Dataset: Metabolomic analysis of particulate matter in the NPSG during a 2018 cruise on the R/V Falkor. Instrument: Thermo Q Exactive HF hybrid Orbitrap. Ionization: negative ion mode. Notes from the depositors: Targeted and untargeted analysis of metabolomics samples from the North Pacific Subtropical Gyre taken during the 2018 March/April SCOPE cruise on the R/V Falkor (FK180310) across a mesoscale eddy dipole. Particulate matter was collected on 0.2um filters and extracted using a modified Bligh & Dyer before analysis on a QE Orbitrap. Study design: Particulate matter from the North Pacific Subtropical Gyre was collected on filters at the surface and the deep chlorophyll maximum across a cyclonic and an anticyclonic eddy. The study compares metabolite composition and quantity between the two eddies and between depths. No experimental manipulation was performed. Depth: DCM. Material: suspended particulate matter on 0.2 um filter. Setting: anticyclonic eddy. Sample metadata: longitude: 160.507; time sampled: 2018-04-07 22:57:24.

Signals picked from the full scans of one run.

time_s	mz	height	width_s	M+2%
544	152.046	2.7e4	8	-
544	120.019	2.3e4	7	-
545	659.333	5.3e4	21	-
545	820.339	2.7e4	16	-
546	498.325	7.1e4	17	-
546	410.985	4.9e4	18	-
546	678.331	4.6e4	13	-
546	732.001	3.8e4	19	-
546	516.658	3.6e4	18	-
546	697.996	3.4e4	19	-
546	551.329	3.2e4	11	-
546	639.668	3.1e4	14	-
546	151.039	2.3e4	6	-
546	605.663	2.3e4	12	-
546	821.673	2.2e4	10	-
546	150.030	2.1e4	8	-
547	358.981	5.4e4	22	-
547	408.988	4.8e4	14	-
547	135.029	3.7e4	19	-
547	434.491	3.1e4	18	-
548	91.966	9.2e4	25	-
548	639.003	2.9e4	13	-
548	757.504	2.3e4	16	-
548	329.923	2.2e4	16	-
548	352.989	2.1e4	11	-
548	100.970	2.0e4	7	-
548	200.931	1.9e4	9	-
548	279.109	1.6e4	7	-
549	60.869	4.8e4	11	-
549	697.331	4.3e4	15	-
549	836.508	2.2e4	10	-
550	328.485	1.5e5	21	-
550	695.334	1.3e5	13	-
550	409.987	8.1e4	26	-
550	499.657	7.6e4	11	-
550	382.486	6.7e4	9	-
550	692.671	6.3e4	11	-
550	598.494	4.5e4	14	-
550	176.952	4.5e4	27	-
550	383.485	4.4e4	18	-
550	766.005	4.3e4	11	-
550	500.989	4.1e4	18	-
550	678.997	4.0e4	15	-
550	764.671	4.0e4	8	-
550	730.004	3.9e4	16	-
550	675.668	2.8e4	18	-
550	552.660	2.7e4	6	-
550	99.008	2.0e4	20	-
551	144.969	2.9e5	23	-
551	125.945	2.3e5	20	-
551	355.985	1.4e5	16	-
551	354.986	1.1e5	19	-
551	250.977	9.9e4	23	-
551	127.942	7.2e4	23	-
551	622.998	6.0e4	12	-
551	640.333	3.7e4	16	-
551	568.996	3.5e4	11	-
551	622.666	3.2e4	6	-
551	544.492	2.8e4	16	-
551	837.508	2.7e4	17	-
551	180.946	2.4e4	13	-
551	333.477	2.2e4	10	-
551	286.106	2.0e4	8	-
551	606.994	2.0e4	6	-
551	444.657	1.8e4	7	-
551	135.920	1.6e4	7	-
552	193.979	5.8e5	23	-
552	74.939	5.6e5	26	-
552	89.969	5.5e5	23	-
552	123.948	2.3e5	23	-
552	838.007	2.1e5	16	46
552	329.483	1.9e5	20	-
552	462.990	1.7e5	17	64
552	330.482	1.5e5	23	-
552	106.922	1.5e5	22	-
552	108.919	1.5e5	22	-
552	836.675	1.4e5	10	-
552	837.341	1.3e5	7	-
552	839.339	1.1e5	6	-
552	489.491	1.0e5	10	-
552	331.480	1.0e5	17	-
552	246.982	1.0e5	23	-
552	517.990	1.0e5	14	-
552	783.006	9.7e4	7	76
552	498.991	9.5e4	6	-
552	460.993	9.0e4	20	-
552	658.667	8.4e4	10	-
552	488.493	8.3e4	7	-
552	596.497	8.0e4	7	-
552	693.336	6.8e4	20	-
552	835.012	6.8e4	13	-
552	299.986	6.8e4	23	-
552	597.495	6.2e4	9	-
552	407.990	6.2e4	14	-
552	622.000	5.9e4	12	-
552	353.988	5.2e4	7	-
552	840.669	4.9e4	15	-
552	802.006	4.7e4	11	-
552	302.981	4.4e4	7	-
552	411.984	4.4e4	32	-
552	435.490	4.3e4	24	-
552	640.999	4.2e4	20	-
552	252.974	4.2e4	20	-
552	661.330	4.2e4	7	-
552	641.665	4.1e4	10	-
552	782.343	4.0e4	12	-
552	819.671	3.6e4	14	-
552	594.500	3.5e4	18	-
552	553.326	3.4e4	15	-
552	787.001	3.4e4	16	-
552	842.000	3.4e4	10	-
552	466.984	3.4e4	21	-
552	267.111	3.3e4	6	-
552	766.671	3.1e4	7	-
552	841.336	3.1e4	11	-
552	621.002	3.0e4	15	-
552	587.996	2.7e4	11	-
552	438.485	2.7e4	19	-
552	703.501	2.3e4	5	-
552	623.332	2.1e4	14	-
552	277.093	2.1e4	7	-
552	255.087	1.7e4	10	-
552	359.978	1.6e4	8	-
553	197.973	3.6e5	23	-
553	301.983	1.5e5	22	-
553	356.983	1.4e5	19	-
553	836.010	1.3e5	16	-
553	694.002	1.2e5	9	108
553	303.980	1.1e5	24	-
553	694.668	1.1e5	17	73
553	623.996	8.0e4	13	49
553	515.993	7.4e4	16	-
553	357.982	6.4e4	22	-
553	110.916	5.9e4	23	-
553	659.998	5.7e4	24	-
553	516.992	5.4e4	13	-
553	595.498	5.0e4	17	-
553	783.672	4.8e4	16	-
553	785.670	4.7e4	7	-
553	381.488	4.7e4	31	-
553	677.665	4.6e4	13	-
553	332.479	4.5e4	9	-
553	642.997	4.5e4	14	-
553	800.675	4.3e4	17	-
553	384.483	4.3e4	12	-
553	437.487	4.2e4	20	-
553	599.492	4.1e4	15	-
553	801.340	3.9e4	11	-
553	497.660	3.9e4	27	-
553	500.323	3.9e4	23	-
553	604.998	3.7e4	10	-
553	676.335	3.6e4	18	-
553	545.490	3.5e4	12	-
553	514.994	3.3e4	23	-
553	513.996	3.3e4	19	-
553	519.987	2.7e4	10	-
553	768.002	2.6e4	5	-
553	758.502	2.6e4	16	-
553	541.497	2.6e4	12	-
553	756.506	2.6e4	8	-
553	82.953	2.2e4	20	-
553	60.947	2.0e4	8	-
553	677.998	1.8e4	10	-
553	132.953	1.5e4	10	-
554	199.970	8.9e4	21	-
554	461.992	6.1e4	18	-
554	305.977	5.0e4	23	-
554	569.995	4.2e4	14	-
554	834.013	4.2e4	9	-
554	551.995	3.3e4	15	-
554	642.330	3.2e4	9	-
554	259.083	2.1e4	17	-
554	731.002	1.9e4	7	-
554	404.560	1.8e4	8	-
554	606.329	1.6e4	8	-
555	327.486	9.0e4	13	-
555	838.673	8.9e4	17	-
555	490.490	5.6e4	25	-
555	802.673	4.2e4	13	-
555	146.966	4.2e4	19	-
555	492.487	3.4e4	22	-
555	834.679	3.3e4	14	-
555	553.992	3.2e4	15	-
555	227.324	2.9e4	10	-
555	426.323	2.6e4	7	-
555	767.337	2.3e4	9	-
555	385.482	2.2e4	13	-
556	428.320	2.8e4	13	-
556	62.991	2.0e4	11	-
556	166.054	1.9e4	8	-
556	675.003	2.3e4	10	-
556	96.008	2.0e4	8	-
556	143.107	1.8e4	5	-
556	413.980	1.6e4	4	-
556	172.830	1.6e4	10	-
557	112.985	6.1e4	38	-
557	803.337	3.5e4	14	-
557	275.481	2.5e4	7	-
557	840.336	2.2e4	5	-
558	436.488	5.5e4	14	-
